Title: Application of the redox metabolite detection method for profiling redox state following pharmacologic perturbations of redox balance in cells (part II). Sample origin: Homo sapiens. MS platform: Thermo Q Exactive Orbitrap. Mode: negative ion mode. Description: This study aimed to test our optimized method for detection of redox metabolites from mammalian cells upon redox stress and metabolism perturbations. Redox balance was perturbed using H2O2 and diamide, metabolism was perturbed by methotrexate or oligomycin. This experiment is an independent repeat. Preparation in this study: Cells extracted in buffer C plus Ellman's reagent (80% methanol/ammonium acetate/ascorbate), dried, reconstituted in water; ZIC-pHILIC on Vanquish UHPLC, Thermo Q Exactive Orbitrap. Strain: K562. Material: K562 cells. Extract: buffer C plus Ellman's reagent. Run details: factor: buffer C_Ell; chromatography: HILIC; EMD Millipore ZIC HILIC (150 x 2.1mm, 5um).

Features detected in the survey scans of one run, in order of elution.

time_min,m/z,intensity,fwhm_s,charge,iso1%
8.76,125.001,1.2e5,9,-,-
8.76,816.355,1.1e5,9,-,-
8.76,181.992,1.0e5,22,-,-
8.76,118.005,1.0e5,9,-,-
8.76,430.113,1.0e5,11,-,-
8.76,230.020,1.0e5,9,-,-
8.76,367.048,9.7e4,10,-,-
8.76,223.029,9.4e4,12,-,-
8.76,445.125,9.0e4,13,-,-
8.76,588.176,8.4e4,19,1,19
8.76,239.060,8.0e4,32,-,-
8.76,230.067,7.9e4,11,-,-
8.76,418.149,6.9e4,9,-,-
8.76,237.062,6.7e4,4,-,-
8.76,299.106,6.6e4,9,-,-
8.76,409.100,5.8e4,17,-,-
8.76,447.139,5.6e4,9,-,-
8.78,328.079,3.3e5,14,1,18
8.79,436.160,4.4e5,13,1,15
8.79,152.044,3.2e5,13,-,-
8.79,411.166,2.5e5,11,1,20
8.79,288.120,2.5e5,10,-,-
8.79,261.132,2.3e5,9,-,-
8.79,168.036,2.0e5,15,-,-
8.79,649.306,1.9e5,6,1,34
8.79,297.109,1.9e5,13,-,-
8.79,152.996,1.6e5,13,-,-
8.79,241.072,1.4e5,10,-,-
8.79,155.059,1.4e5,15,-,-
8.79,341.151,1.2e5,10,-,-
8.79,690.322,1.2e5,10,1,32
8.79,559.249,1.1e5,11,1,13
8.79,302.102,1.1e5,9,-,-
8.79,540.217,9.1e4,11,-,-
8.79,241.218,9.0e4,9,-,-
8.79,256.237,8.3e4,24,-,-
8.79,386.123,7.5e4,11,-,-
8.79,187.098,7.2e4,9,-,-
8.79,561.183,6.8e4,9,-,-
8.79,534.554,6.5e4,4,-,-
8.79,245.053,6.5e4,9,-,-
8.79,220.147,5.7e4,11,-,-
8.79,383.066,5.7e4,6,-,-
8.83,283.114,9.1e5,11,1,10
8.83,383.101,6.6e5,14,1,15
8.83,211.002,4.4e5,13,-,-
8.83,334.126,3.9e5,22,-,-
8.83,304.079,3.5e5,13,1,16
8.83,365.053,2.8e5,21,1,17
8.83,224.057,1.7e5,11,-,-
8.83,249.109,1.4e5,13,-,-
8.83,164.072,1.1e5,28,-,-
8.83,387.156,1.0e5,4,-,-
8.83,235.171,9.2e4,16,-,-
8.83,173.082,9.1e4,9,-,-
8.83,304.069,8.8e4,6,-,-
8.83,159.067,8.5e4,17,-,-
8.83,392.202,8.2e4,8,-,-
8.83,227.993,7.8e4,14,-,-
8.83,131.048,7.5e4,9,-,-
8.83,355.067,6.9e4,6,-,-
8.83,399.132,6.3e4,9,-,-
8.83,339.058,6.3e4,9,-,-
8.83,654.343,6.2e4,6,-,-
8.83,666.126,5.7e4,13,-,-
8.83,324.058,5.7e4,11,-,-
8.87,188.021,4.8e5,22,-,-
8.87,307.115,2.5e5,14,-,-
8.87,100.986,1.8e5,30,-,-
8.87,387.079,1.8e5,13,1,19
8.87,92.048,1.7e5,11,-,-
8.87,382.105,1.6e5,14,-,-
8.87,369.085,1.1e5,6,-,-
8.87,254.016,1.1e5,25,-,-
8.87,177.092,1.0e5,19,-,-
8.87,90.045,9.9e4,11,-,-
8.87,230.013,9.1e4,9,-,-
8.87,177.041,8.8e4,21,-,-
8.87,369.050,8.3e4,6,-,-
8.87,205.160,7.8e4,26,-,-
8.87,98.025,7.4e4,15,-,-
8.87,143.072,6.9e4,19,-,-
8.87,345.105,6.5e4,15,-,-
8.87,671.289,6.2e4,9,-,-
8.90,352.094,7.8e5,11,-,-
8.90,357.068,6.2e5,11,1,16
8.90,168.013,4.6e5,17,-,-
8.90,255.992,2.2e5,13,-,-
8.90,339.075,1.8e5,8,-,-
8.90,258.062,1.8e5,11,-,-
8.90,224.066,1.7e5,13,-,-
8.90,190.018,1.6e5,17,-,-
8.90,171.103,1.5e5,30,-,-
8.90,90.971,1.4e5,30,-,-
8.90,297.883,1.2e5,8,-,-
8.90,141.017,1.2e5,17,-,-
8.90,223.997,1.0e5,7,-,-
8.90,227.006,9.1e4,11,-,-
8.90,127.004,8.7e4,11,-,-
8.90,375.079,8.6e4,11,-,-
8.90,385.117,7.7e4,11,-,-
8.90,341.073,7.5e4,14,-,-
8.90,275.013,7.4e4,5,-,-
8.90,235.046,7.0e4,13,-,-
8.90,371.067,6.7e4,13,-,-
8.90,383.066,6.3e4,6,-,-
8.90,138.015,6.2e4,11,-,-
8.90,312.172,6.2e4,6,-,-
8.90,245.013,6.1e4,11,-,-
8.90,533.154,6.0e4,9,-,-
8.90,338.078,5.6e4,6,-,-
8.92,229.083,8.4e4,19,-,-
8.92,338.973,6.7e4,13,-,-
8.92,429.152,6.5e4,17,-,-
8.92,615.197,5.6e4,9,-,-
8.94,114.056,3.7e5,41,-,-
8.94,296.047,3.2e5,12,-,-
8.94,130.015,3.1e5,19,-,-
8.94,171.139,2.4e5,32,-,-
8.94,212.065,2.2e5,15,-,-
8.94,101.061,2.1e5,34,-,-
8.94,211.083,1.9e5,13,-,-
8.94,297.048,1.8e5,27,-,-
8.94,140.984,1.7e5,13,-,-
8.94,335.063,1.5e5,13,1,32
8.94,118.005,1.2e5,9,-,-
8.94,378.086,1.2e5,29,-,-
8.94,291.073,1.1e5,12,-,-
8.94,257.982,1.0e5,18,-,-
8.94,125.018,9.9e4,11,-,-
8.94,176.044,9.6e4,13,-,-
8.94,162.049,9.4e4,13,-,-
8.94,247.004,8.2e4,11,-,-
8.94,402.062,6.5e4,13,-,-
8.94,293.036,6.5e4,6,-,-
8.94,116.035,6.4e4,9,-,-
8.94,287.041,6.0e4,11,-,-
8.94,376.070,6.0e4,6,-,-
8.94,379.089,5.9e4,9,-,-
8.96,378.073,3.4e5,16,-,-
8.96,425.147,9.9e4,11,-,-
8.97,166.054,4.7e5,37,-,-
8.97,95.014,4.4e5,21,-,-
8.97,394.081,3.9e5,16,-,-
8.97,149.046,3.9e5,17,-,-
8.97,265.057,3.4e5,12,1,13
8.97,297.039,2.9e5,13,-,-
8.97,125.025,2.6e5,28,-,-
8.97,151.985,2.3e5,11,-,-
8.97,194.046,1.7e5,11,-,-
8.97,380.074,1.7e5,21,1,28
8.97,115.040,1.6e5,32,-,-
8.97,321.095,1.4e5,6,-,-
8.97,287.011,1.4e5,6,-,-
8.97,247.059,1.2e5,12,-,-
8.97,317.025,1.0e5,9,-,-
8.97,559.134,9.7e4,11,-,-
8.97,144.007,9.6e4,11,-,-
8.97,99.045,9.3e4,9,-,-
8.97,155.994,8.9e4,13,-,-
8.97,419.069,8.7e4,11,-,-
8.97,237.062,7.9e4,9,-,-
8.97,269.088,7.7e4,13,-,-
8.97,97.030,6.9e4,9,-,-
8.97,265.148,6.8e4,11,-,-
8.97,239.077,6.2e4,11,-,-
8.97,270.011,6.0e4,9,-,-
8.97,277.051,6.0e4,6,-,-
8.97,327.078,5.7e4,6,-,-
8.99,359.120,5.2e5,12,1,15
8.99,383.986,2.3e5,12,1,18
8.99,547.169,2.0e5,10,1,22
8.99,396.097,1.9e5,26,-,-
9.01,353.073,3.0e5,14,-,-
9.01,311.169,2.7e5,17,-,-
9.01,114.028,2.3e5,21,-,-
9.01,435.079,1.9e5,15,1,25
9.01,76.970,1.8e5,17,-,-
9.01,339.201,1.7e5,9,1,6
9.01,275.054,1.6e5,10,-,-
9.01,170.997,1.5e5,15,-,-
9.01,685.137,1.2e5,10,-,-
9.01,191.039,1.1e5,17,-,-
9.01,393.085,1.1e5,12,-,-
9.01,522.105,1.1e5,9,-,-
9.01,293.052,1.1e5,10,-,-
9.01,185.112,1.1e5,28,-,-
9.01,226.002,8.4e4,6,-,-
9.01,546.173,8.4e4,9,-,-
9.01,250.145,8.2e4,15,-,-
9.01,282.252,7.5e4,9,-,-
9.01,330.041,6.5e4,9,-,-
9.01,407.168,6.3e4,10,-,-
9.01,250.047,6.1e4,6,-,-
9.01,282.065,6.0e4,11,-,-
9.01,297.153,5.8e4,15,-,-
9.01,527.044,5.8e4,6,-,-
9.01,408.060,5.8e4,6,-,-
9.01,403.094,5.8e4,11,-,-
9.03,472.064,5.0e5,9,1,13
